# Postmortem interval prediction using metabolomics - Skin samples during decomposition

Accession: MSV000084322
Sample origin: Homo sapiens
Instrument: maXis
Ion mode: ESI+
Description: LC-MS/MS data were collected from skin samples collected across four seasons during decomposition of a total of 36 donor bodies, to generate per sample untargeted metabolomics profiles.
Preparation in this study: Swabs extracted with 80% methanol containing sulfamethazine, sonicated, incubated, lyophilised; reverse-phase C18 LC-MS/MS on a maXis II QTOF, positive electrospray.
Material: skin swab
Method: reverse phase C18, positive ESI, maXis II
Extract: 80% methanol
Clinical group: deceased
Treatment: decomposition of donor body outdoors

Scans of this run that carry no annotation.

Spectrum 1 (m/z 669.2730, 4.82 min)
       m/z       相対強度
=====================
   125.056          9
   137.050          9
   190.142         10
   197.127          9
   199.103          9
   209.136         14
   227.145         12
   261.117          9
   285.156         10
   304.044         11
   327.245         11
   335.191         10
   337.106         25
   338.116         11
   353.090         16
   353.182          9
   353.231         16
   365.137         13
   370.214         11
   429.169         12
   453.090         10
   549.230         22
   609.246         28
   610.268         11
   611.266         12
   667.245         12
   667.319         12
   669.269        100

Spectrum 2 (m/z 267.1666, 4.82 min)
       m/z       相対強度
=====================
    81.978          8
    82.991         17
    87.037         14
   127.053          5
   155.014         11
   155.047         48
   156.050         10
   161.120          9
   163.075         20
   167.099         10
   183.992         16
   189.163          9
   195.179         12
   211.109         58
   212.072         11
   212.113         10
   214.972          5
   215.023         14
   215.178          5
   220.162          8
   232.128         15
   249.155         12
   249.187         14
   251.170         28
   254.855         12
   267.166        100

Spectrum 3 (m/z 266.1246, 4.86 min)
       m/z       相対強度
=====================
    98.103         45
   109.058         46
   110.972         47
   149.103         57
   153.041         39
   163.062         32
   163.077         38
   173.079         71
   183.032         61
   189.114         49
   197.120         56
   208.989         66
   209.072         28
   210.137         37
   219.056         41
   221.075         46
   230.165         57
   237.044         30
   238.089         41
   247.117         41
   247.156        100
   249.141         32
   261.102         57
   263.073         35

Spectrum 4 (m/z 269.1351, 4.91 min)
       m/z       相対強度
=====================
    99.080         40
   109.020         55
   125.059         34
   127.108         47
   140.112         36
   149.044         64
   155.072         46
   163.084         49
   195.144         12
   205.189         13
   210.090         28
   227.159         38
   229.132         36
   245.061         28
   251.154         40
   251.186        100
   267.116         57

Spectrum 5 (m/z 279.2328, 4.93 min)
       m/z       相対強度
=====================
    81.075         49
    83.082         57
    95.086         56
    96.091         57
    97.102         52
   107.052         44
   123.107         48
   125.047         43
   127.114        100
   137.138         49
   153.127         49
   156.083         48
   162.128         57
   163.068         49
   163.107         50
   167.132         70
   174.134         52
   181.127         52
   199.132         44
   201.167         39
   233.237         80
   237.133         49
   237.182         51
   239.241         39
   243.217         65
   261.121         70
   261.186         41
   261.229         61

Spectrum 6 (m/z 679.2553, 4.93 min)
       m/z       相対強度
=====================
   130.069          2
   200.123          2
   219.125          2
   250.085          2
   327.192          2
   335.092          4
   337.106         56
   338.051          2
   338.108          8
   355.182          2
   365.006          2
   365.064          7
   365.135        100
   365.202          4
   366.053          3
   366.139         23
   367.088          4
   367.126          5
   367.190          2
   451.196          2
   677.347          2
   679.250          3

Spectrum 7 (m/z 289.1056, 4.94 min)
       m/z       相対強度
=====================
   105.031         15
   163.101         10
   173.081          7
   222.074         10
   229.149          9
   230.130          7
   233.085         12
   249.178          9
   253.140          6
   259.139          6
   269.170         12
   270.145         11
   287.248         13
   289.109        100

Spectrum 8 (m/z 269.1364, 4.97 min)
       m/z       相対強度
=====================
    95.054          9
   123.085         11
   146.099          8
   153.070         10
   215.178          8
   227.036          8
   229.050          5
   249.239          3
   251.198         15
   253.179          7
   267.156         12
   267.190          7
   269.137        100

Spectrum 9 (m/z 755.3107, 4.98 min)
       m/z       相対強度
=====================
   107.018          8
   131.090          6
   161.101          5
   165.072          5
   167.087          8
   183.120          5
   195.099          5
   195.125          7
   222.115          6
   231.105          5
   233.074          8
   253.153          7
   291.049          5
   313.175          7
   366.150          5
   370.153          6
   377.110          6
   411.945          6
   424.158          6
   455.165         11
   455.210         11
   515.239          6
   554.254          6
   635.200          5
   635.266         10
   695.284         31
   696.323          6
   755.310        100

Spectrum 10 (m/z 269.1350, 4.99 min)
       m/z       相対強度
=====================
    90.014         78
    95.088         77
   106.064         96
   149.059         39
   177.123         76
   182.077         81
   209.140         32
   223.162         53
   229.051         48
   233.188         80
   247.052         73
   249.038         48
   251.167         78
   251.198         54
   253.232        100
   267.154         43

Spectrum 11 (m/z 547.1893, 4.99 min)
       m/z       相対強度
=====================
   109.057          4
   109.072          4
   115.960          4
   155.075          3
   191.134          3
   205.121          4
   233.078         25
   233.235          3
   234.052          5
   238.111          3
   252.974          3
   260.156          3
   261.111          3
   263.149          4
   307.101          3
   307.178          5
   317.136          3
   318.132          4
   337.027          5
   337.103        100
   337.172          3
   338.103         29
   339.103          6
   371.241          3
   489.207          3
   527.363          3
   545.344          3
   545.387          5

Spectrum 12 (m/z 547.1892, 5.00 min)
       m/z       相対強度
=====================
   151.095          5
   178.124          3
   197.117          3
   218.151          3
   221.147          3
   233.078         25
   234.083          8
   253.132          3
   261.110          4
   273.153          4
   292.170          3
   307.071          5
   308.102          6
   335.210          4
   337.015          3
   337.104        100
   338.067          5
   338.110         17
   352.274          3
   360.201          3
   367.249          3
   371.248          3
   388.470          3
   391.229          3
   406.214          3
   455.253          3
   545.310          4
   545.363          5

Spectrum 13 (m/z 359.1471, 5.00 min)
       m/z       相対強度
=====================
    99.039         14
   105.031         12
   149.021         11
   152.839          4
   163.079        100
   164.016         19
   164.041          8
   164.062         23
   186.163         10
   193.077          8
   209.050          9
   214.090         11
   231.122         12
   247.081         10
   251.151          7
   276.081         12
   279.236          5
   291.120          8
   294.224          6
   300.121          5
   311.005         13
   313.228          7
   342.226         13
   353.056          7
   357.279         11
   359.143         60

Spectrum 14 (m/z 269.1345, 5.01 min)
       m/z       相対強度
=====================
   149.063          5
   165.092          3
   173.119          7
   177.110          5
   181.114          5
   223.191          5
   229.220         10
   233.221          9
   251.146          2
   267.082          4
   267.156         12
   269.137        100

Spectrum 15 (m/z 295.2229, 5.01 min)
       m/z       相対強度
=====================
    93.072         46
    95.046         45
    95.088         20
   121.106         16
   125.093         47
   126.969         17
   137.086         17
   151.092         21
   160.988         29
   161.122         21
   163.105         16
   167.153         18
   177.127         24
   180.122         30
   181.117         18
   197.014         44
   205.167         20
   214.106         31
   215.100         21
   223.157         19
   243.201         17
   251.247         24
   261.175         17
   267.055         22
   277.219        100
   279.230         28
   279.255         17
   295.219         86

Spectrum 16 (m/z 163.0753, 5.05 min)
       m/z       相対強度
=====================
   105.029         31
   106.040         12
   107.085          6
   118.992          6
   122.095          6
   146.065          6
   163.073        100

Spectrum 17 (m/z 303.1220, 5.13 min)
       m/z       相対強度
=====================
    79.075          7
   109.103         26
   125.138         18
   145.081         21
   147.098         16
   203.013         13
   207.110         12
   243.162         18
   245.069         20
   249.217         19
   267.211         16
   283.033         19
   285.069         18
   300.167          4
   301.142         25
   303.118        100

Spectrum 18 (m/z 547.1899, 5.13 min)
       m/z       相対強度
=====================
   149.003          4
   171.062          3
   183.092          4
   193.075          4
   193.157          3
   233.076         20
   234.080          4
   249.108          3
   251.169          3
   261.093          4
   337.019          3
   337.105        100
   338.108         26
   357.207          3
   358.093          3
   375.184          3
   378.230          4
   387.207          3
   387.256          3
   446.213          3
   447.229          3
   466.951          3
   473.150          3
   509.249          3
   511.393          4
   528.159          3
   544.320          3
   545.373          8

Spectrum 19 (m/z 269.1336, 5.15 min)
       m/z       相対強度
=====================
   100.108          8
   125.097         16
   149.044          7
   157.101         17
   165.126         16
   167.088         11
   173.096         18
   185.041         11
   191.171         21
   203.119         10
   206.198         11
   209.196          5
   224.191         11
   245.044         13
   267.158         10
   269.136        100

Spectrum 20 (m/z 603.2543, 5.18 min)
       m/z       相対強度
=====================
    81.084          4
    95.084          5
   103.038          4
   105.037          6
   163.078          6
   164.083          6
   177.109          4
   246.152          6
   261.114         21
   262.112          9
   263.132          8
   301.176          7
   304.113          6
   317.174          4
   339.218          4
   365.040          4
   365.077          6
   365.134        100
   366.138         20
   368.163          8
   393.225          5
   394.184          5
   411.034          5
   468.373          4
   481.221          4
   553.695          4
   587.302          4
   603.258          5

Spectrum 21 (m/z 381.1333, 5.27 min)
       m/z       相対強度
=====================
   104.041         20
   121.068         68
   139.110         62
   145.106         56
   167.107         39
   181.076         40
   189.129        100
   189.158         38
   191.134         39
   193.123         58
   194.999         39
   211.158         42
   213.099         72
   222.127         22
   223.166         81
   235.196         84
   243.086         44
   243.105         47
   247.173         27
   259.101         67
   265.172         82
   303.197         74
   308.014         53
   315.200         66
   325.199         63
   326.140         39
   365.267         47
   379.262         42

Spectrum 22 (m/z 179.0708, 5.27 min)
       m/z       相対強度
=====================
   105.081          3
   115.003         13
   121.023         40
   163.136          4
   173.022          9
   179.075        100

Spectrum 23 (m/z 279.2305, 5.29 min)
       m/z       相対強度
=====================
    81.063         54
    95.085         47
   109.098         67
   122.093         45
   127.105         45
   135.116        100
   139.077         29
   157.070         39
   167.080         18
   177.112         35
   179.103         26
   179.157         41
   182.149         23
   183.134         41
   187.155         27
   205.097         53
   207.143         23
   219.204         21
   220.172         36
   231.931         33
   233.230         39
   243.214         63
   249.083         27
   250.228         25
   261.206         23
   262.227         41
   275.863         35
   277.195         35

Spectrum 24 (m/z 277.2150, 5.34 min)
       m/z       相対強度
=====================
   105.034        100
   106.042         21
   121.101         20
   123.122         18
   125.060         28
   133.095         20
   154.119         16
   161.140         24
   163.157         28
   170.156         19
   173.123         20
   175.137         14
   179.103         18
   215.009         16
   221.116         15
   229.992         13
   248.196         17
   249.064         20
   249.140         14
   260.204         20

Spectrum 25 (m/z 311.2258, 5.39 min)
       m/z       相対強度
=====================
    81.065         33
    91.053         23
   122.107         31
   141.117         22
   155.100         25
   155.118         31
   161.098         25
   171.070         37
   171.118         21
   175.106         33
   183.152         26
   189.100         21
   197.154         25
   211.136         32
   214.143         26
   217.134         20
   231.208         20
   249.201         48
   249.224        100
   251.165         28
   251.212         23
   266.285         25
   275.232         29
   277.215         36
   291.140         24
   291.203         21
   293.221         60
   295.219         31

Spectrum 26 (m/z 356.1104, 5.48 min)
       m/z       相対強度
=====================
    93.064         10
   105.037         26
   125.934         10
   141.090         10
   149.018         16
   149.060        100
   150.065          8
   160.985         18
   161.123          7
   163.077          7
   181.032         12
   183.131         11
   198.013         12
   215.020          8
   244.207          8
   245.223          8
   249.045          7
   252.199         11
   255.168          7
   261.215          7
   267.053         13
   269.176          8
   285.072         17
   293.196          8
   311.066          8
   311.090          9
   339.254          7
   354.300         11

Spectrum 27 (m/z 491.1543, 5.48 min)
       m/z       相対強度
=====================
   105.036         58
   149.019          9
   149.060         89
   160.971         10
   160.994         39
   179.003         17
   215.027         13
   225.108         12
   231.117          9
   240.140         10
   245.122         10
   249.043         29
   267.058         26
   285.074         27
   324.241         10
   334.091        100
   335.108         17
   335.675         10
   355.224         11
   371.087         36
   372.084         14
   389.070         16
   390.103         11
   413.089         12
   475.026          9
   475.061         15
   475.107         57
   476.098         23

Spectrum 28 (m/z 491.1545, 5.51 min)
       m/z       相対強度
=====================
   105.034         43
   127.072         18
   149.048         25
   149.065         29
   163.000         17
   167.113         19
   175.144         25
   183.095         17
   197.013         24
   223.081         19
   234.084         18
   249.048         18
   267.056         44
   267.193         21
   283.124         18
   285.076         20
   297.189         21
   334.071         43
   334.101        100
   335.063         22
   335.109         20
   368.209         20
   370.990         20
   371.098         35
   389.095         19
   475.095         63
   476.099         32
   489.297         26

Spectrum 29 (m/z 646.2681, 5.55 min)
       m/z       相対強度
=====================
   148.993          9
   149.058         55
   150.063         15
   189.100          8
   198.151          6
   213.071          7
   219.097          7
   229.080          8
   315.063          9
   315.127         58
   316.129         16
   328.066          6
   329.130         10
   329.177         11
   330.136          8
   330.220          8
   331.181          8
   332.146         14
   333.192         22
   335.178          7
   337.101        100
   338.086          8
   351.171          7
   351.198          7
   365.130         12
   409.147          8
   419.264          8
   643.196          6

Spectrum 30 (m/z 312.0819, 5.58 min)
       m/z       相対強度
=====================
    91.035         21
    99.986         12
   105.024         16
   109.065         15
   109.103         18
   111.115         16
   113.085         17
   149.055        100
   160.126         14
   163.045         15
   163.073         19
   171.102         14
   181.109         14
   195.129         14
   199.067         13
   209.132         21
   223.050         16
   225.164         16
   251.076         13
   253.188         15
   267.198         14
   275.176         13
   277.182         19
   293.178         13
   293.199         12
   295.222         42
   296.231         14
   297.234         13

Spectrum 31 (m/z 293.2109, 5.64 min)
       m/z       相対強度
=====================
    95.048          3
    95.079          7
    95.089          6
    97.068          3
    99.081          5
   113.099          4
   129.073          4
   151.107         12
   159.111          3
   163.078          5
   163.115          4
   166.116          2
   172.115          5
   177.124          6
   183.113          5
   187.106          2
   196.975          4
   211.129          4
   247.206          3
   251.118          4
   252.128          3
   275.167          4
   275.199          5
   275.256          4
   277.191          2
   277.216          5
   278.072          2
   293.215        100

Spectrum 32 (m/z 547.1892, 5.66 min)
       m/z       相対強度
=====================
    85.063          3
   219.142          3
   229.103          3
   233.077         17
   233.190          3
   242.193          5
   275.004          5
   299.251          3
   309.172          3
   313.100          3
   316.208          3
   322.675          3
   333.125          3
   335.126          3
   337.025          6
   337.104        100
   338.034          4
   338.103         25
   338.235          3
   339.064          3
   339.114          7
   391.179          3
   509.343          5
   516.303          3
   545.182         14
   545.313          5
   545.361          5
   545.405          5

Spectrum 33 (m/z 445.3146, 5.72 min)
       m/z       相対強度
=====================
    86.098          5
   105.040          3
   107.046          3
   113.135          3
   139.115          3
   143.071          4
   165.164          3
   178.092          3
   203.121          3
   233.079         10
   240.090          4
   241.129          3
   251.127          3
   277.134         14
   304.167          3
   311.128          3
   311.199          4
   348.224          3
   355.156          3
   397.286          3
   401.047          4
   401.267          3
   425.222          3
   425.336          4
   442.311          3
   443.209          4
   443.351          4
   445.312        100

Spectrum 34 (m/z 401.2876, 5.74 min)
       m/z       相対強度
=====================
    91.057          2
   105.040          3
   109.079          3
   119.087          3
   151.062          2
   163.076          8
   164.085          3
   171.114          2
   222.233          2
   255.123          2
   261.229          2
   271.069          2
   281.140          2
   285.065          2
   289.058          2
   292.216          3
   326.240          2
   344.213          3
   345.131          6
   346.149          4
   371.380          2
   374.164          2
   375.194          2
   382.018          2
   383.297          3
   399.070          4
   399.296          8
   401.284        100

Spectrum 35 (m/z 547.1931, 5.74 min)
       m/z       相対強度
=====================
    89.058          4
   117.088          3
   163.077          5
   177.110          6
   227.026          3
   233.078         14
   234.086          5
   285.044          3
   295.159          3
   296.047          4
   308.276          4
   311.194          3
   325.167          3
   337.033         13
   337.101        100
   338.110         21
   344.190          3
   359.118          3
   389.005          3
   434.064          3
   479.146          3
   528.315          3
   529.439          4
   544.248          3
   545.059          4
   545.139          4
   545.177         10
   545.351          8

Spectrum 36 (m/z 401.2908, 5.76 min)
       m/z       相対強度
=====================
   109.067          6
   115.071          8
   119.040          5
   120.105          5
   149.057          5
   153.086          5
   163.072          6
   177.035          4
   177.060         16
   197.010          6
   201.100          4
   214.164          9
   267.059          3
   275.068          7
   279.090          4
   294.162          4
   346.276          4
   372.075          5
   379.823          4
   380.936          4
   382.195          3
   383.191          5
   383.278          5
   385.143          3
   399.187          7
   399.262          7
   399.317          9
   401.290        100

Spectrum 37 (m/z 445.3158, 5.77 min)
       m/z       相対強度
=====================
    85.104          7
   132.103          5
   160.992          6
   166.087          7
   167.064          5
   173.084          8
   203.102          6
   204.135          5
   219.224          8
   225.119          6
   231.137          5
   233.084         13
   244.170          6
   265.208          5
   267.056          9
   274.001          6
   278.258          5
   283.154          6
   286.190          6
   287.152          7
   371.089          5
   401.281          5
   427.245          6
   427.295          7
   428.261          5
   443.219         10
   443.311          6
   445.315        100

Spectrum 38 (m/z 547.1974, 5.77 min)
       m/z       相対強度
=====================
   123.115          5
   127.077          4
   127.112          4
   133.085          4
   157.049          4
   184.076          4
   199.099          4
   228.993          5
   233.074         12
   234.072          6
   262.120          4
   265.138          4
   273.164          5
   279.163          4
   307.078          4
   313.109          4
   335.123          4
   337.023         11
   337.105        100
   337.288          4
   338.061          4
   338.107         14
   340.195          4
   350.188          5
   399.174          4
   545.171          5
   545.301          6
   545.363         11

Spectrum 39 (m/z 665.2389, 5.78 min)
       m/z       相対強度
=====================
    79.055          3
    89.048          4
   133.079          5
   146.065          3
   160.103          3
   195.138          3
   197.111          4
   213.099          3
   229.084          3
   263.034          4
   288.174          4
   295.191          3
   337.103        100
   338.046          3
   338.103         18
   348.286          3
   349.204          5
   350.231          3
   351.123         94
   351.189          3
   352.121         16
   353.104          3
   353.132          3
   366.190          3
   367.168          3
   535.239          3
   663.289          3
   663.434         24

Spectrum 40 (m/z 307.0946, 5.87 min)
       m/z       相対強度
=====================
   108.068         49
   144.916         41
   149.057         26
   163.060         47
   165.096         48
   167.988         44
   175.113         48
   189.114         39
   202.051         33
   247.142         56
   283.027         75
   284.002         19
   289.694         38
   291.188         63
   291.214         36
   305.167        100

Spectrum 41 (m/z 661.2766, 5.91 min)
       m/z       相対強度
=====================
    80.042          9
    89.048         10
   133.105         10
   157.101         11
   171.044          9
   207.221          9
   212.161         11
   213.103         12
   219.120         17
   291.021         10
   291.097         10
   337.105         47
   339.121         16
   345.181         12
   346.328         11
   347.077         17
   347.156        100
   348.158         21
   349.134         10
   349.169         10
   351.117         12
   351.257         10
   365.109         16
   375.244         10
   395.332         11
   397.103         15
   405.190         12
   645.445         10

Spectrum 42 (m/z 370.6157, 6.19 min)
       m/z       相対強度
=====================
   105.036         23
   109.096         13
   145.051         13
   149.128         12
   163.074        100
   164.082         18
   164.106          6
   189.101         16
   199.115         16
   250.992         11
   253.019         11
   262.034          5
   274.116         17
   275.038          9
   284.308         13
   311.061         15
   314.919         10
   315.989          9
   338.005          8
   353.298         11
   368.136          5
   369.112          9

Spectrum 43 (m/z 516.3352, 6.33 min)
       m/z       相対強度
=====================
    89.059         66
    91.052         22
   117.096         23
   127.152         38
   131.073         29
   133.083        100
   163.117         21
   165.081         32
   175.099         29
   177.111         61
   178.117         29
   188.102         27
   195.102         24
   199.097         29
   209.094         21
   221.147         48
   239.152         30
   243.146         35
   247.190         42
   271.150         25
   283.176         27
   290.251         21
   291.233         67
   407.204         51
   482.359         22
   495.259         41
   497.363         28
   513.420         25

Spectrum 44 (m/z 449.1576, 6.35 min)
       m/z       相対強度
=====================
   105.035         39
   121.067         13
   149.061        100
   150.060         11
   163.068         14
   164.078         13
   165.090         11
   166.100         11
   174.095         12
   178.990         10
   193.089         27
   211.059         11
   221.146         13
   225.063         14
   238.989         13
   241.215         11
   247.208         14
   273.047         11
   279.220         12
   283.191         11
   290.101         14
   291.233         12
   300.078         20
   307.088         14
   327.125         19
   430.292         16
   431.259         11
   433.279         15

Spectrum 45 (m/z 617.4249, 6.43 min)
       m/z       相対強度
=====================
    89.062          4
   117.084          2
   121.061          3
   133.092          5
   169.087          3
   175.098          2
   177.110          4
   199.093          3
   221.130          3
   247.200          4
   254.147          4
   273.217          4
   283.179          3
   291.234         10
   319.137          3
   319.223        100
   320.180          3
   320.227         10
   321.190          3
   379.128          4
   379.155          7
   491.297          4
   573.382          3
   614.453          5
   614.490          6
   615.456          5
   615.500          3
   617.422         23

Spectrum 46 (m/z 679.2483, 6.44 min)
       m/z       相対強度
=====================
    87.044          2
    89.062          4
   133.079          6
   337.103         56
   338.106          8
   365.017          2
   365.134        100
   366.136         16
   367.147          3
   379.143          3
   380.145          3
   677.399          2
   677.450          4

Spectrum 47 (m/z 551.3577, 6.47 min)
       m/z       相対強度
=====================
   117.087          2
   121.065          2
   130.092          2
   133.086          8
   177.083          2
   177.113          6
   183.207          2
   215.113          2
   223.152          2
   233.069          2
   271.256          2
   282.193          2
   283.182          2
   291.263          2
   303.155          3
   315.289          3
   333.185          2
   337.113          2
   363.097          2
   372.238          2
   429.297          2
   450.197          2
   465.242          3
   465.265          4
   509.340          2
   548.357          3
   549.304          2
   551.354        100

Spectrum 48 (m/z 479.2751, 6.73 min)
       m/z       相対強度
=====================
    95.088          7
   136.997         14
   163.067          5
   172.997          6
   177.114          5
   191.010         21
   193.063          8
   200.992         14
   219.005        100
   220.006         12
   237.013         14
   249.114          6
   249.141          5
   267.060          5
   275.069         22
   283.187          5
   293.076         14
   349.090          5
   349.141         50
   350.143          7
   405.199         46
   406.204         12
   423.185         13
   423.217         18
   465.316          7
   465.378         21
   477.320          5
   479.275         84

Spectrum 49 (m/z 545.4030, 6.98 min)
       m/z       相対強度
=====================
   107.083          2
   141.025          2
   180.083          1
   220.107          1
   233.077          2
   239.156          2
   263.042          3
   277.239          1
   317.224          2
   337.066          3
   337.105         10
   338.094          1
   355.281          2
   359.254          1
   364.217          2
   397.178          1
   425.325          2
   463.277          2
   465.330          1
   471.275          1
   485.346          2
   506.214          2
   510.275          1
   528.257          2
   542.390          1
   543.317          3
   543.384          4
   545.404        100

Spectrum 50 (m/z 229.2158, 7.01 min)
       m/z       相対強度
=====================
    85.098         12
    89.056          9
   103.073         21
   104.076          9
   111.079         14
   131.107          8
   135.123         11
   139.106          9
   149.065         12
   182.034          4
   187.174         13
   211.169          8
   229.212        100

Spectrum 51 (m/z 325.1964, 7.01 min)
       m/z       相対強度
=====================
   109.102          2
   111.123          2
   163.119          2
   184.212          1
   186.171          1
   199.094          2
   210.973          2
   223.139          1
   265.232          1
   269.129          3
   281.248          2
   289.217          1
   307.175          1
   307.238          2
   308.254          1
   323.258          1
   323.330          1
   325.196        100
